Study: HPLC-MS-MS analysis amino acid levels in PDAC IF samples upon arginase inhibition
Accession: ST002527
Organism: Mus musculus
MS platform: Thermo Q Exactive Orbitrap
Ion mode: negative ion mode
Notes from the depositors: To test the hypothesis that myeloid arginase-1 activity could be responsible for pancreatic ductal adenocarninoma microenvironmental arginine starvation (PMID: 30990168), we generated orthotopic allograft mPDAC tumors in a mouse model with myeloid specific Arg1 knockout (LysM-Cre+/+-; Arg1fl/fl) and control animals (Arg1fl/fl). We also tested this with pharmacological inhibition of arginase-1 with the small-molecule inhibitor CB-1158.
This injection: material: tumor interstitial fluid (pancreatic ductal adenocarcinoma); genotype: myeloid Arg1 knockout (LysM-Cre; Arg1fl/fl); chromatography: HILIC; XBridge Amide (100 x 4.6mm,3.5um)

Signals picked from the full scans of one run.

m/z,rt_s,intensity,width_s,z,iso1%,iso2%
141.0225,496,6.8e4,13,-,-,-
136.9912,496,5.9e4,55,-,-,-
277.0330,496,4.2e4,10,-,-,-
255.0724,496,2.8e4,9,-,-,-
242.0517,497,4.7e5,14,1,10,-
295.0671,497,3.2e5,9,1,10,-
215.0242,497,1.3e5,10,-,-,-
321.0805,497,1.1e5,13,-,-,-
156.0013,497,9.4e4,40,-,-,-
167.0152,497,8.8e4,7,-,-,-
88.0123,497,6.6e4,18,-,-,-
214.9487,497,6.0e4,11,-,-,-
166.9632,497,4.7e4,9,-,-,-
300.0757,497,4.5e4,9,-,-,-
75.0219,497,4.1e4,13,-,-,-
140.9717,497,3.5e4,23,-,-,-
105.0596,497,2.8e4,7,-,-,-
188.0565,499,4.3e5,9,-,-,-
195.0399,499,9.3e4,16,-,-,-
134.9435,499,7.7e4,24,-,-,-
234.0254,499,5.3e4,7,-,-,-
245.1140,499,5.1e4,9,-,-,-
178.0755,499,5.1e4,10,-,-,-
197.0068,499,4.9e4,9,-,-,-
117.0141,500,4.5e5,13,-,-,-
89.0478,500,4.0e5,7,-,-,-
94.9250,500,6.8e4,26,-,-,-
149.9945,500,5.9e4,36,-,-,-
195.1237,500,4.8e4,20,-,-,-
254.9677,500,4.6e4,17,-,-,-
131.0842,500,3.3e4,11,-,-,-
297.0827,502,5.2e5,12,1,16,-
308.0988,502,2.4e5,12,1,12,-
116.7556,502,9.9e4,13,-,-,-
181.0350,502,2.3e4,10,-,-,-
117.1521,503,2.0e5,13,-,-,-
92.0345,503,2.0e5,23,-,-,-
117.0132,503,1.9e5,16,-,-,-
116.8857,503,1.6e5,11,-,-,-
375.1147,503,1.6e5,10,-,-,-
